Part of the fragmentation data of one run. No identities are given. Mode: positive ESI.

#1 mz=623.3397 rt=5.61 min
{"peak_list": {"81.0706": 5, "163.0745": 6, "171.1159": 6, "177.0938": 6, "209.1160": 7, "210.1359": 6, "221.1336": 6, "223.1370": 5, "223.1727": 6, "249.1142": 5, "265.1396": 5, "267.0693": 6, "267.1311": 6, "269.1643": 8, "275.2245": 6, "283.0969": 5, "307.2089": 7, "313.2032": 6, "334.1721": 7, "350.1800": 6, "367.2564": 10, "397.2257": 9, "411.7302": 6, "423.0938": 6, "435.2338": 20, "436.2429": 14, "437.2137": 12, "438.2179": 9, "512.3293": 7, "541.3062": 5, "563.3492": 8, "620.3737": 14, "621.3226": 8, "621.3513": 19, "621.3868": 11, "623.3387": 100}}

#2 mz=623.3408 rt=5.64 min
{"peak_list": {"105.0720": 20, "125.0965": 19, "135.0797": 24, "139.0853": 19, "160.0873": 23, "163.1125": 21, "177.0971": 25, "185.1334": 23, "201.1490": 20, "202.0878": 23, "233.1590": 25, "245.1443": 52, "263.0939": 21, "271.1658": 19, "285.1914": 25, "289.2041": 21, "321.2508": 23, "329.1226": 21, "333.2105": 20, "369.2253": 23, "375.1805": 19, "400.2399": 21, "419.2354": 36, "421.3134": 40, "435.2398": 21, "465.2935": 21, "501.3269": 25, "539.3152": 27, "543.4160": 23, "557.3289": 21, "603.3943": 27, "620.3588": 28, "621.2739": 24, "621.3405": 64, "621.3748": 37, "623.3395": 100}}

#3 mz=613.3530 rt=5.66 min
{"peak_list": {"130.1015": 31, "165.1023": 29, "189.1097": 38, "211.0922": 28, "225.1642": 33, "227.1267": 100, "227.1708": 31, "269.1787": 50, "269.2048": 35, "274.1350": 29, "277.1470": 28, "291.1558": 28, "293.2311": 32, "295.1394": 33, "317.2760": 31, "335.1617": 32, "347.1823": 29, "373.1925": 32, "387.2412": 32, "391.7138": 37, "397.2263": 29, "415.2286": 30, "425.2371": 29, "427.2817": 35, "440.2427": 30, "449.2671": 34, "470.0556": 28, "523.3452": 33, "551.3099": 35, "554.2768": 31, "575.2606": 31, "593.3505": 36, "595.3557": 46, "597.3630": 58, "610.8392": 34, "611.3436": 50}}

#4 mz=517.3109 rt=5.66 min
{"peak_list": {"104.1140": 20, "128.1147": 21, "137.0938": 17, "151.1120": 18, "161.0967": 19, "171.1209": 27, "183.0985": 18, "184.0717": 100, "185.0818": 30, "201.0868": 18, "205.1191": 20, "207.1383": 19, "213.1127": 20, "218.0523": 20, "227.1258": 27, "229.1049": 17, "231.1187": 20, "239.1601": 20, "245.0961": 21, "265.1717": 21, "267.1568": 26, "269.1885": 18, "273.1599": 21, "304.1376": 21, "316.1667": 18, "387.7274": 23, "394.2523": 18, "400.2059": 18, "403.1234": 37, "417.2517": 20, "473.2778": 18, "474.2878": 21, "515.2266": 23, "515.2888": 37, "515.3489": 18, "517.3139": 52}}

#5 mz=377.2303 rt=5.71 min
{"peak_list": {"96.0792": 19, "109.0670": 21, "112.0831": 23, "113.0487": 20, "151.1133": 20, "155.1077": 18, "167.1458": 20, "175.0144": 39, "183.1394": 18, "185.1391": 18, "189.1301": 19, "193.0281": 38, "197.1195": 18, "208.1001": 29, "229.1265": 18, "236.1123": 21, "245.2226": 21, "247.1725": 23, "249.1615": 18, "263.1429": 18, "267.1526": 18, "268.1558": 23, "281.2606": 18, "283.0569": 20, "287.1138": 18, "299.2555": 21, "329.1702": 18, "341.2971": 18, "348.1894": 21, "349.6662": 22, "358.6570": 18, "359.3022": 19, "361.2460": 20, "374.7068": 18, "375.1811": 22, "377.2256": 100}}

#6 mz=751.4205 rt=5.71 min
{"peak_list": {"121.1043": 49, "126.1033": 52, "164.1113": 45, "166.0989": 45, "175.0987": 45, "187.1143": 52, "226.1190": 46, "247.1756": 52, "278.2295": 60, "293.1775": 46, "315.1414": 48, "317.2023": 94, "350.2064": 51, "360.1331": 49, "365.2456": 61, "377.2593": 48, "395.2740": 49, "396.2010": 46, "407.2051": 54, "409.2209": 55, "418.2173": 49, "422.2958": 54, "428.7330": 48, "469.1979": 54, "529.2583": 46, "579.3148": 57, "582.8576": 57, "583.3094": 57, "594.3305": 55, "601.3538": 67, "677.4290": 51, "711.4329": 54, "733.4279": 58, "748.4203": 49, "749.3593": 100, "749.4104": 85}}

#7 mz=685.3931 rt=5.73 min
{"peak_list": {"109.1030": 23, "151.1109": 29, "155.0754": 23, "165.1104": 24, "181.1043": 23, "189.1137": 33, "191.0851": 24, "193.0834": 24, "207.0987": 23, "226.1310": 25, "227.1278": 33, "237.0741": 29, "262.1585": 26, "285.1347": 35, "293.2047": 27, "310.6816": 36, "331.1858": 27, "339.2326": 23, "381.2073": 26, "387.2618": 24, "390.2381": 25, "414.4303": 24, "417.2202": 24, "439.2707": 24, "447.2032": 24, "497.2921": 38, "514.3378": 24, "515.3093": 24, "550.0712": 24, "634.3583": 25, "650.3885": 27, "665.4418": 27, "682.4311": 28, "683.3702": 100, "683.4126": 31, "683.4249": 44}}

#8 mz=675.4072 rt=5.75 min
{"peak_list": {"163.0796": 51, "169.0694": 56, "173.0911": 51, "177.0991": 53, "181.1584": 64, "201.1323": 61, "203.1000": 79, "241.1573": 70, "265.1578": 54, "271.1497": 51, "285.1850": 54, "307.1999": 76, "373.2100": 66, "391.2546": 59, "400.2703": 51, "425.2538": 51, "429.2896": 99, "431.2868": 56, "436.3202": 60, "443.3199": 53, "468.3158": 61, "473.2629": 51, "484.3027": 53, "491.2978": 56, "639.4211": 81, "655.3984": 61, "656.3975": 53, "656.4362": 67, "657.3829": 54, "657.4249": 57, "657.4371": 83, "658.4377": 61, "672.4381": 53, "673.1436": 60, "673.3189": 69, "673.4235": 100}}

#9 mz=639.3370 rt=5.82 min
{"peak_list": {"119.0822": 13, "121.0604": 13, "125.0990": 16, "149.1271": 17, "157.1182": 15, "165.1385": 17, "185.1066": 18, "189.0899": 16, "189.1657": 17, "211.0870": 17, "213.0852": 13, "225.1229": 17, "227.1277": 13, "228.1358": 14, "229.0843": 13, "239.1218": 19, "271.1302": 14, "272.1510": 15, "279.2303": 14, "281.1876": 14, "303.2221": 15, "327.2148": 16, "337.2392": 15, "339.2445": 19, "352.2404": 14, "405.3186": 15, "427.2334": 14, "527.3130": 15, "605.3378": 16, "605.4219": 15, "623.3666": 14, "635.3217": 14, "636.3854": 20, "637.3619": 38, "637.4144": 15, "639.3394": 100}}

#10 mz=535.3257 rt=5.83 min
{"peak_list": {"103.0509": 25, "113.0572": 26, "139.1094": 27, "157.1256": 27, "160.1279": 33, "161.1299": 22, "169.0721": 33, "173.1128": 24, "175.0882": 24, "193.1277": 28, "199.0900": 26, "207.0987": 26, "209.1154": 27, "213.1084": 22, "231.1325": 24, "235.1157": 23, "245.1322": 23, "249.1458": 26, "251.2090": 23, "261.1373": 27, "266.1656": 22, "267.1583": 26, "297.1632": 32, "299.2645": 29, "307.1813": 23, "311.1732": 29, "329.1846": 26, "347.2194": 47, "375.1927": 33, "422.2344": 23, "425.2105": 31, "507.3655": 24, "516.2997": 23, "533.3178": 69, "533.3762": 74, "535.3253": 100}}

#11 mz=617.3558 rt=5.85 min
{"peak_list": {"107.0927": 53, "125.0925": 58, "165.0876": 84, "191.1019": 58, "201.0903": 59, "209.0926": 52, "215.1369": 55, "233.1749": 52, "241.1590": 53, "262.1438": 55, "277.1779": 92, "303.1566": 56, "347.1576": 80, "347.2614": 56, "349.1958": 61, "383.2098": 52, "396.2254": 53, "399.2478": 62, "400.2074": 64, "401.1801": 56, "401.2213": 55, "401.3316": 64, "408.2512": 55, "416.2409": 59, "429.2398": 100, "443.2680": 58, "451.3259": 59, "475.2542": 61, "554.3070": 58, "556.3672": 52, "599.3456": 70, "600.3580": 55, "601.3675": 66, "614.4249": 67, "615.3217": 83, "615.3521": 55}}

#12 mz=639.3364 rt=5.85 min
{"peak_list": {"99.0435": 33, "107.0886": 36, "113.0975": 29, "149.0957": 50, "161.0947": 29, "173.1386": 37, "191.1377": 32, "207.1075": 36, "212.0721": 28, "227.1273": 99, "235.2084": 28, "263.1335": 31, "267.1626": 28, "303.1774": 34, "311.2228": 40, "325.2272": 40, "325.2487": 33, "337.1046": 35, "337.2324": 30, "339.2139": 30, "339.2574": 49, "341.1835": 34, "350.2180": 36, "357.1203": 33, "423.2016": 31, "439.3506": 29, "482.2595": 35, "595.3287": 32, "619.3374": 32, "621.3926": 43, "623.4181": 41, "636.3741": 32, "637.3558": 67, "637.3665": 39, "637.3872": 80, "639.3336": 100}}

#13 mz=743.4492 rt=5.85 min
{"peak_list": {"177.0995": 27, "193.1229": 35, "227.1295": 100, "228.1320": 30, "237.1633": 34, "238.1581": 27, "249.1147": 27, "275.2021": 39, "291.1568": 31, "315.1701": 26, "319.1149": 26, "333.2094": 43, "342.1885": 33, "349.1955": 31, "369.2303": 27, "385.2153": 31, "389.1967": 27, "413.2096": 26, "415.2323": 94, "416.2334": 28, "438.1992": 35, "489.2911": 27, "493.2239": 29, "519.3230": 26, "535.3381": 36, "535.3951": 26, "536.3842": 27, "555.3108": 40, "555.3600": 31, "557.3712": 28, "569.3352": 54, "587.3542": 35, "589.3213": 46, "707.4731": 28, "721.9366": 32, "741.4480": 33}}

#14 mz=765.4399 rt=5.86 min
{"peak_list": {"107.0783": 13, "109.0636": 13, "109.1031": 16, "126.1013": 15, "157.0884": 12, "167.1083": 24, "173.1019": 12, "173.1333": 14, "207.1018": 14, "211.0962": 12, "227.1178": 16, "228.1382": 26, "246.1501": 13, "247.1622": 14, "264.1488": 13, "318.1824": 14, "323.2252": 12, "332.1763": 13, "335.1764": 13, "351.2176": 13, "352.1923": 16, "353.2111": 12, "363.2241": 17, "368.1902": 14, "381.2233": 14, "400.1755": 13, "409.2221": 13, "504.2444": 13, "511.2763": 13, "524.4183": 15, "569.4027": 14, "577.3353": 13, "750.6891": 13, "763.4108": 22, "763.4501": 23, "765.4404": 100}}

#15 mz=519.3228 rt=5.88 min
{"peak_list": {"99.0852": 64, "104.1094": 64, "109.0970": 53, "111.0820": 58, "125.0614": 62, "146.9854": 47, "147.1134": 56, "165.1337": 53, "178.0736": 73, "183.0858": 55, "189.1122": 76, "193.1336": 87, "203.1176": 58, "217.1074": 82, "222.1423": 47, "237.0869": 56, "245.1390": 49, "249.1463": 49, "251.1621": 55, "259.1464": 58, "267.0896": 55, "267.1189": 62, "281.1710": 49, "283.1681": 51, "303.1707": 47, "309.1957": 100, "310.2716": 53, "335.2105": 67, "355.2318": 49, "357.2438": 49, "374.3029": 58, "382.2157": 51, "403.2412": 56, "457.2961": 49, "459.2444": 93, "509.3287": 62}}

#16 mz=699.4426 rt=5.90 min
{"peak_list": {"107.0864": 13, "124.0831": 13, "183.0774": 13, "197.0469": 13, "199.0816": 13, "225.0751": 16, "225.1498": 15, "227.1023": 14, "227.1290": 20, "240.1565": 17, "248.2068": 14, "251.1507": 14, "267.1584": 14, "289.1539": 15, "317.1767": 14, "333.1977": 13, "365.1469": 20, "369.2250": 25, "381.8958": 13, "407.1864": 15, "407.2453": 15, "415.2294": 17, "439.3250": 14, "511.3406": 13, "514.3214": 13, "523.3237": 16, "526.8741": 13, "539.2608": 16, "555.5448": 13, "662.4194": 15, "681.4492": 15, "696.3405": 15, "696.3962": 24, "697.4073": 15, "697.4481": 40, "699.4439": 100}}

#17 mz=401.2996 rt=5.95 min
{"peak_list": {"95.0823": 15, "109.1009": 22, "111.0796": 18, "121.1020": 17, "127.1049": 19, "132.0854": 23, "133.1059": 15, "135.1053": 16, "136.1258": 19, "157.0956": 15, "163.0786": 17, "176.1120": 15, "202.0966": 20, "210.1909": 20, "211.1534": 17, "214.0834": 16, "229.1898": 16, "231.1233": 16, "237.1660": 23, "239.1729": 16, "250.1494": 16, "262.0810": 19, "267.0922": 17, "271.2121": 16, "281.2471": 17, "291.2707": 18, "293.2321": 16, "300.0883": 17, "304.1625": 19, "307.2684": 17, "334.1714": 19, "347.2534": 15, "365.3063": 16, "383.2873": 16, "384.1835": 15, "401.2990": 100}}

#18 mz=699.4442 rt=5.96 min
{"peak_list": {"83.0514": 3, "107.0471": 4, "119.0833": 4, "123.0669": 3, "123.1156": 3, "143.1068": 4, "171.1108": 3, "189.0916": 3, "189.1254": 3, "191.0822": 3, "193.1608": 4, "213.1173": 4, "213.1461": 3, "238.1545": 5, "294.2351": 6, "298.2076": 3, "306.1817": 4, "332.2083": 3, "340.2639": 4, "343.2164": 4, "373.2089": 4, "395.2079": 3, "415.2250": 4, "435.2560": 4, "457.1373": 3, "503.2824": 3, "511.3350": 11, "512.3180": 5, "513.2838": 3, "681.4285": 5, "682.4413": 4, "683.4310": 4, "696.4180": 4, "697.3466": 5, "697.4327": 9, "699.4419": 100}}

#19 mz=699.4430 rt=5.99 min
{"peak_list": {"123.0801": 4, "161.0842": 5, "165.0973": 5, "181.0430": 5, "182.0868": 4, "201.0474": 4, "209.1093": 4, "222.1207": 5, "224.7790": 4, "231.1019": 4, "245.1395": 6, "267.1212": 4, "299.7810": 4, "323.1813": 5, "335.1583": 4, "345.1558": 4, "355.2011": 5, "381.2533": 4, "395.2932": 4, "425.2263": 4, "427.2368": 5, "435.3221": 4, "441.2632": 5, "469.3211": 6, "511.3318": 10, "513.3122": 5, "519.2875": 5, "524.2891": 5, "572.3083": 4, "679.4232": 5, "681.4379": 10, "682.4755": 4, "695.4184": 5, "696.4039": 9, "697.4192": 19, "699.4415": 100}}

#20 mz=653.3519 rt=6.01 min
{"peak_list": {"83.0859": 11, "107.0820": 10, "111.0836": 9, "121.0645": 12, "137.1288": 10, "159.1270": 12, "193.0762": 12, "195.0944": 9, "208.1082": 12, "209.0940": 10, "223.1367": 9, "227.0597": 10, "227.1288": 14, "228.1082": 12, "235.1640": 10, "239.1453": 17, "241.1647": 9, "251.2084": 9, "267.1566": 10, "283.1501": 9, "287.1047": 10, "345.1999": 10, "347.1006": 12, "392.1632": 11, "405.2013": 9, "409.2321": 12, "410.2842": 9, "432.2855": 10, "435.3217": 9, "437.2057": 20, "449.2553": 14, "465.2453": 23, "628.3221": 10, "635.4320": 11, "651.3811": 24, "653.3499": 100}}

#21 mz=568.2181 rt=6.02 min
{"peak_list": {"145.0925": 16, "149.0602": 100, "151.0787": 20, "154.0896": 17, "161.0941": 17, "163.0844": 17, "191.1067": 19, "193.0846": 31, "200.1869": 16, "211.1819": 16, "221.1392": 21, "223.1665": 18, "243.1402": 17, "255.1216": 17, "271.1328": 16, "272.1996": 16, "281.1263": 16, "292.1953": 16, "293.1834": 24, "295.1474": 18, "329.1152": 19, "331.0980": 22, "340.1898": 20, "341.0975": 59, "342.1062": 16, "348.1514": 16, "363.2586": 18, "365.2066": 16, "378.2338": 16, "436.3320": 18, "471.1227": 17, "482.2227": 23, "553.2927": 20, "565.2971": 34, "566.3043": 21, "566.3718": 21}}

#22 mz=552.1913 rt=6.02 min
{"peak_list": {"141.0864": 15, "148.1168": 13, "149.0028": 12, "149.0601": 100, "149.1341": 16, "161.0638": 18, "161.1346": 13, "165.0742": 12, "166.0941": 13, "167.1017": 12, "168.0839": 13, "168.1123": 15, "193.0871": 56, "199.0997": 13, "202.1500": 16, "223.1248": 12, "243.1557": 16, "249.0572": 14, "261.1496": 15, "261.1818": 15, "277.1490": 17, "289.1135": 13, "293.2083": 15, "295.0733": 16, "306.6816": 14, "307.1894": 13, "341.0982": 13, "363.2059": 13, "365.3208": 17, "407.1720": 14, "432.3683": 13, "533.5540": 14, "549.2972": 17, "549.3469": 31, "550.3076": 15, "550.3399": 12}}

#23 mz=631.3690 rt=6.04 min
{"peak_list": {"147.0768": 28, "167.1111": 31, "171.1030": 53, "183.1016": 52, "187.1470": 31, "193.1276": 32, "195.1421": 29, "223.1274": 27, "225.0832": 28, "225.1228": 31, "227.1306": 52, "249.1583": 34, "260.2209": 35, "290.1909": 30, "293.1732": 28, "311.2504": 28, "339.2545": 28, "345.1451": 27, "347.2423": 34, "352.7077": 36, "365.1375": 100, "366.0757": 27, "366.1386": 38, "416.2078": 30, "447.2764": 40, "452.3175": 30, "455.2599": 27, "457.3253": 31, "461.7134": 29, "467.3619": 28, "577.4180": 27, "588.3465": 31, "611.3081": 28, "616.3655": 32, "629.3802": 27, "629.4407": 57}}

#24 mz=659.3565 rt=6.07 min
{"peak_list": {"93.0727": 5, "109.1010": 5, "162.0641": 5, "163.0718": 6, "179.1218": 4, "185.1310": 4, "189.1153": 5, "199.1092": 8, "221.1161": 5, "229.1701": 5, "247.1600": 5, "261.2211": 5, "281.2173": 5, "287.1999": 5, "317.2079": 20, "365.1371": 100, "366.1360": 19, "367.1549": 7, "385.2071": 5, "391.3050": 7, "405.3106": 5, "437.3487": 5, "451.3176": 6, "453.3325": 5, "458.3392": 4, "462.7155": 5, "468.2969": 7, "473.2991": 5, "480.7252": 4, "586.3824": 6, "614.4094": 5, "639.4194": 6, "642.3485": 4, "642.4543": 5, "656.3619": 6, "657.4127": 10}}

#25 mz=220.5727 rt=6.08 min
{"peak_list": {"87.0435": 14, "105.0327": 100, "105.1310": 22, "106.0376": 21, "111.0877": 6, "151.0736": 13, "157.1026": 15, "160.9916": 42, "161.0938": 43, "161.1243": 23, "161.9903": 18, "162.1015": 22, "163.0715": 30, "163.1478": 15, "175.1060": 18, "182.9743": 12, "191.0156": 20, "197.0092": 35, "200.0599": 23, "200.9764": 19, "203.1108": 32, "209.0634": 50, "211.0283": 13, "211.0630": 25, "215.0216": 85, "216.0243": 27, "218.0580": 28}}

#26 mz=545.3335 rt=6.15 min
{"peak_list": {"85.1039": 13, "89.0639": 13, "95.0843": 14, "107.0933": 14, "125.0946": 23, "127.1124": 14, "157.0815": 27, "161.1148": 13, "165.1335": 12, "167.1021": 13, "173.1358": 13, "187.1346": 14, "189.1125": 18, "191.0950": 13, "199.0957": 14, "213.1108": 41, "227.1287": 50, "228.1310": 19, "245.1456": 22, "253.1223": 16, "263.1623": 14, "279.1273": 13, "303.1783": 12, "307.2338": 18, "319.2522": 17, "321.2266": 13, "333.2112": 15, "357.2296": 100, "371.2401": 43, "383.2111": 47, "384.2128": 18, "390.2933": 13, "401.2147": 62, "403.2309": 15, "527.3159": 55, "543.3359": 15}}

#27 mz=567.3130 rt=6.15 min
{"peak_list": {"89.0601": 9, "135.1240": 9, "139.0457": 8, "142.1010": 7, "163.1154": 8, "166.1305": 7, "167.0635": 7, "168.1114": 7, "177.1073": 7, "177.1735": 7, "191.1395": 8, "224.1499": 8, "225.1648": 6, "245.0731": 6, "247.1475": 9, "253.2110": 7, "261.2372": 9, "291.2336": 11, "292.2029": 7, "309.1461": 7, "309.2792": 7, "331.2221": 7, "347.1906": 7, "365.1394": 18, "379.2017": 12, "394.2296": 9, "397.1870": 9, "423.1884": 11, "467.3579": 7, "472.2485": 8, "497.3629": 7, "555.6436": 7, "564.3439": 13, "564.3903": 7, "565.3665": 23, "567.3156": 100}}

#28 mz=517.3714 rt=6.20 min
{"peak_list": {"93.0756": 35, "95.0514": 27, "97.1029": 44, "107.0886": 45, "111.0483": 39, "133.0858": 50, "139.1046": 34, "159.0953": 28, "167.1074": 29, "171.1018": 28, "177.1140": 36, "221.1429": 38, "225.1132": 33, "226.1043": 28, "227.1288": 100, "231.1207": 28, "233.1293": 30, "245.1349": 87, "259.1462": 28, "283.2483": 34, "301.1350": 28, "303.1392": 38, "311.2564": 42, "315.1700": 33, "327.2168": 32, "339.1890": 28, "340.7532": 30, "371.2228": 46, "446.2734": 38, "481.3534": 76, "482.3506": 43, "499.3637": 28, "502.3223": 31, "507.3347": 30, "515.3146": 36, "515.3765": 41}}

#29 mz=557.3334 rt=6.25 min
{"peak_list": {"109.1051": 25, "135.1170": 27, "151.0717": 30, "169.1265": 24, "175.1198": 30, "180.1334": 36, "181.1237": 26, "187.0626": 29, "187.0996": 42, "189.1083": 26, "193.1333": 37, "202.1166": 25, "225.1319": 25, "227.1280": 100, "247.0849": 30, "253.1413": 25, "294.1500": 30, "312.0838": 27, "347.1758": 25, "353.2392": 26, "370.2255": 25, "381.2851": 27, "413.2171": 35, "413.3284": 28, "415.2213": 37, "451.2308": 30, "465.2636": 29, "495.3131": 33, "523.3597": 33, "539.3408": 29, "541.3622": 32, "546.3644": 31, "554.3264": 32, "555.2758": 26, "555.3090": 52, "555.4276": 29}}

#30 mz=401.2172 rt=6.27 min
{"peak_list": {"96.0516": 23, "121.1149": 20, "133.0988": 23, "141.0190": 29, "147.1176": 23, "154.0921": 29, "159.0334": 78, "160.0293": 24, "168.9785": 21, "169.0125": 54, "178.0834": 23, "181.1313": 27, "187.0219": 60, "191.0352": 27, "193.1245": 25, "196.1835": 20, "203.1820": 34, "204.1369": 22, "213.1574": 21, "215.0156": 100, "216.0192": 21, "235.0969": 21, "243.0832": 46, "263.0809": 27, "271.0411": 29, "271.0807": 84, "272.0838": 55, "277.0940": 20, "281.0930": 21, "324.1950": 26, "345.1518": 31, "345.2332": 24, "381.2064": 35, "385.2335": 28, "385.2609": 27, "401.2150": 21}}

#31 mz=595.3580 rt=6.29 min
{"peak_list": {"87.0474": 10, "121.1082": 13, "133.1089": 12, "159.0857": 11, "164.1184": 11, "166.0785": 13, "167.1555": 10, "177.1092": 10, "195.1359": 11, "212.1523": 11, "225.1549": 15, "227.1237": 13, "229.1535": 12, "244.1253": 12, "247.2067": 15, "265.1551": 10, "276.1795": 11, "281.1895": 16, "285.1808": 16, "299.2007": 15, "307.1523": 11, "319.2268": 16, "351.2121": 12, "451.2260": 13, "497.3255": 11, "507.2830": 10, "545.9573": 10, "548.3284": 10, "551.3122": 10, "577.3899": 17, "579.3415": 16, "592.3533": 10, "592.8791": 14, "593.3690": 21, "593.4064": 14, "595.3544": 100}}

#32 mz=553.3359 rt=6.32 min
{"peak_list": {"91.0536": 20, "95.0860": 16, "121.0645": 20, "125.0965": 15, "136.0860": 16, "149.0976": 18, "151.1105": 16, "163.0717": 15, "195.1139": 23, "195.1361": 15, "201.0049": 16, "207.1010": 15, "239.1447": 16, "246.1679": 16, "249.1546": 15, "259.1741": 18, "261.0981": 15, "274.1416": 18, "276.1500": 16, "283.1535": 19, "289.1837": 16, "292.1715": 16, "301.1443": 18, "304.1827": 15, "338.1616": 15, "339.2428": 15, "343.2343": 18, "350.2018": 15, "394.2444": 15, "467.4686": 17, "473.2864": 16, "527.4993": 18, "546.9310": 18, "551.3334": 91, "551.8322": 24, "553.3345": 100}}

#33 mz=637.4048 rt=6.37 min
{"peak_list": {"109.1133": 48, "131.0711": 61, "141.0913": 58, "167.1084": 45, "171.1148": 47, "177.0885": 48, "181.1208": 100, "195.1420": 45, "199.1001": 50, "201.0504": 47, "223.0597": 45, "237.0708": 53, "238.1698": 47, "257.1523": 45, "258.1560": 75, "261.1725": 45, "263.1394": 48, "263.1862": 59, "295.1341": 52, "320.0957": 45, "337.2143": 50, "361.2751": 47, "362.1613": 50, "380.2899": 55, "391.2613": 48, "394.2212": 48, "434.3340": 48, "451.3267": 53, "465.3103": 77, "467.3401": 48, "489.3341": 66, "489.7791": 59, "541.7790": 47, "619.3925": 62, "635.3262": 53, "635.3785": 58}}

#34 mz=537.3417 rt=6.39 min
{"peak_list": {"81.0759": 19, "121.0952": 19, "137.1288": 14, "173.1328": 16, "183.1363": 15, "197.0436": 15, "203.0770": 17, "208.1772": 18, "209.1145": 13, "222.1562": 18, "239.1310": 18, "245.1300": 18, "249.1107": 18, "255.1503": 16, "257.0402": 17, "265.1004": 13, "267.1342": 17, "267.1861": 14, "270.1010": 15, "271.1657": 15, "278.1360": 17, "294.1834": 13, "295.2672": 14, "307.1667": 17, "308.1657": 16, "349.2354": 14, "379.1368": 15, "397.2328": 16, "401.1906": 13, "408.2055": 20, "409.2483": 15, "414.7822": 14, "515.2448": 20, "530.2748": 14, "535.3265": 75, "537.3369": 100}}

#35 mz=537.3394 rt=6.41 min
{"peak_list": {"115.0390": 24, "122.1032": 21, "133.0896": 26, "162.0942": 23, "166.0916": 23, "175.0720": 21, "178.1313": 26, "181.0885": 23, "185.1314": 23, "189.1243": 23, "193.1190": 30, "201.1321": 27, "227.1335": 35, "233.1863": 21, "237.1166": 25, "241.2163": 27, "252.1310": 20, "259.1165": 28, "279.1632": 27, "279.2313": 34, "291.2261": 27, "297.1764": 27, "323.1776": 23, "341.2450": 30, "355.2325": 21, "369.1985": 22, "425.2467": 23, "428.2705": 23, "475.2035": 25, "499.3642": 21, "501.2422": 25, "515.2947": 24, "519.3259": 21, "521.3838": 23, "535.3171": 62, "537.3355": 100}}

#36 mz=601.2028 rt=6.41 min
{"peak_list": {"83.0513": 22, "106.0418": 14, "111.0774": 14, "149.0935": 13, "165.0860": 13, "175.1063": 14, "227.1439": 12, "229.1502": 14, "231.1745": 14, "233.0782": 19, "245.1224": 15, "261.0982": 12, "280.1823": 13, "281.2000": 14, "283.1402": 15, "287.2398": 15, "295.2365": 15, "303.1418": 14, "317.2123": 16, "333.1632": 13, "337.1042": 13, "389.1955": 12, "391.1978": 12, "395.2971": 15, "401.2266": 14, "411.3177": 12, "444.1416": 14, "495.5071": 14, "497.3219": 12, "503.2952": 12, "545.3070": 12, "557.4886": 14, "584.4634": 12, "584.8005": 14, "599.3923": 27, "601.2048": 100}}

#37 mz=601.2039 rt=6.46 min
{"peak_list": {"97.0655": 5, "129.0929": 6, "133.1023": 6, "134.0865": 6, "183.0962": 5, "193.1110": 6, "206.1396": 7, "213.1084": 5, "215.1424": 6, "229.1385": 5, "233.0795": 6, "234.0777": 5, "272.2626": 5, "291.1858": 5, "294.1669": 7, "314.2475": 5, "317.1916": 5, "319.1935": 5, "348.2042": 6, "363.2523": 6, "368.2890": 6, "374.2712": 6, "381.0952": 29, "391.2063": 6, "409.1297": 5, "431.7359": 6, "445.2469": 5, "476.2772": 5, "479.1640": 9, "507.3474": 7, "569.2878": 6, "583.3431": 10, "599.3235": 9, "599.3497": 14, "599.3871": 6, "601.2068": 100}}

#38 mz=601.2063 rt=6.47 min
{"peak_list": {"137.1312": 16, "143.0662": 5, "151.1081": 5, "153.0630": 5, "160.0797": 5, "194.0806": 5, "231.1170": 7, "232.9219": 5, "233.0793": 14, "249.1619": 5, "261.1093": 7, "263.0487": 5, "281.1866": 6, "283.1805": 5, "283.2609": 4, "288.2093": 5, "288.9231": 5, "303.1557": 4, "377.2277": 5, "381.0200": 5, "381.0923": 21, "381.2843": 5, "382.0975": 9, "387.2376": 5, "405.2737": 4, "415.2778": 6, "479.1672": 16, "480.1671": 7, "523.3501": 5, "555.3983": 8, "563.4291": 5, "581.4256": 6, "599.3331": 7, "599.3454": 6, "599.4075": 8, "601.2047": 100}}

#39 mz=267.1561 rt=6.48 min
{"peak_list": {"147.1152": 20, "149.0953": 8, "149.1342": 18, "189.0148": 16, "197.1220": 15, "206.9436": 7, "210.8089": 6, "231.2139": 25, "233.1803": 21, "251.1990": 13, "265.0648": 8, "267.1576": 100}}

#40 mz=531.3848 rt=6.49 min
{"peak_list": {"131.0870": 11, "137.0542": 8, "151.0739": 9, "167.1430": 10, "184.1051": 8, "199.0981": 9, "203.1282": 7, "221.1363": 8, "227.1262": 11, "229.0719": 8, "245.1301": 8, "255.2077": 8, "257.1424": 10, "259.1358": 9, "271.2281": 9, "272.0914": 11, "279.1533": 9, "294.2347": 10, "319.2160": 7, "375.2615": 9, "421.3829": 8, "453.3212": 8, "455.1803": 8, "473.3235": 7, "473.3604": 10, "477.3462": 9, "479.3184": 8, "488.7479": 9, "496.3764": 8, "497.3578": 7, "513.3188": 8, "529.2839": 12, "529.3138": 17, "529.3663": 15, "529.5323": 8, "531.3814": 100}}

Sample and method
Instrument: maXis
Method: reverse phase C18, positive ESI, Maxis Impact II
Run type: blank
Dataset: Lululemon clothes study
Repository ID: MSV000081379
